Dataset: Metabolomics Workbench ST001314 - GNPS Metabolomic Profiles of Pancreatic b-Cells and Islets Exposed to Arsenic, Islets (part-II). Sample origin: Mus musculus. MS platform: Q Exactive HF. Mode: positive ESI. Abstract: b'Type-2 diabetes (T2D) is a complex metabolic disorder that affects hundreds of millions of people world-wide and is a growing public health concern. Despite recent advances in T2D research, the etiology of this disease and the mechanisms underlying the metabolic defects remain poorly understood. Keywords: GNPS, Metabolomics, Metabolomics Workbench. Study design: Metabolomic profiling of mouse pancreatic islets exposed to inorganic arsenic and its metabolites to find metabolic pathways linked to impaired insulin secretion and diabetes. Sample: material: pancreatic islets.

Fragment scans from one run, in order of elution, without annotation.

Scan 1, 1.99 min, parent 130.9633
84.9596	224
86.0962	999
102.9696	43

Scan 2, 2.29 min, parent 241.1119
74.0233	32
150.0851	999
151.0883	44
183.9119	312
196.9184	36
201.9229	154
203.9382	34
219.9332	49
222.9756	31
227.9375	118

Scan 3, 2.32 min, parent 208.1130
84.9594	30
135.0964	82
161.1009	50
162.1077	566
163.0023	17
163.1131	31
178.9480	30
190.9535	46
190.9958	38
208.1128	999

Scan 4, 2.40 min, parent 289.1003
84.9591	34
90.9768	92
110.0204	57
129.0520	999
184.0572	302
220.9331	51
259.0893	227
260.9345	36
270.9193	45
289.0993	948

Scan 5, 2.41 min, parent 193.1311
84.9596	545
100.9914	278
116.9754	498
132.9710	896
135.0439	999
146.9679	242
146.9958	308
147.9665	190
148.9646	244
150.9812	339
160.9659	427
164.9796	482
165.0072	571
174.9911	213
178.9597	481
178.9729	486
183.0170	240
193.1282	276

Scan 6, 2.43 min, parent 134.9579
63.6338	43
77.5518	54
84.9596	999
102.9706	62

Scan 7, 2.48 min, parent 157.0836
78.9496	91
84.9596	649
88.9524	999
91.9403	249
92.9483	228
102.9701	232
106.9629	195
112.9657	329
114.9703	264
115.9696	154
120.9797	108
128.9862	456
129.9857	238
138.9536	182
142.9381	98
143.0015	299
144.0010	193
157.0800	276

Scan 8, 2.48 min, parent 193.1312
84.9597	304
100.9904	210
105.9575	177
116.9755	423
132.9709	773
135.0439	999
146.9672	242
146.9961	229
147.9653	235
148.9638	223
150.9817	262
160.9665	403
164.9797	388
165.0075	407
174.9909	253
178.9604	367
178.9730	418
183.0173	235

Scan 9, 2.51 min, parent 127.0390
57.0445	34
80.9924	34
81.0691	55
82.0641	52
95.0075	49
97.0067	35
99.0032	212
109.0274	60
111.0222	37
113.0188	999
125.0382	32
127.0358	718

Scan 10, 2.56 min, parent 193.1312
84.9595	365
100.9913	135
105.9585	147
116.9753	428
132.9709	768
135.0439	999
146.9683	252
146.9965	232
147.9672	144
148.9641	175
150.9815	226
160.9654	445
164.9805	343
165.0081	400
174.9912	155
178.9740	381
183.0196	179
193.1287	173

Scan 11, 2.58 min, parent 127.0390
80.9919	33
81.0695	40
82.0644	51
95.0074	58
97.0073	34
99.0031	237
109.0282	86
111.0226	57
113.0189	999
127.0353	650

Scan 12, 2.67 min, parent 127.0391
57.0446	32
81.0691	33
82.0643	35
95.0076	59
97.0072	34
99.0031	225
109.0270	61
111.0211	39
113.0188	999
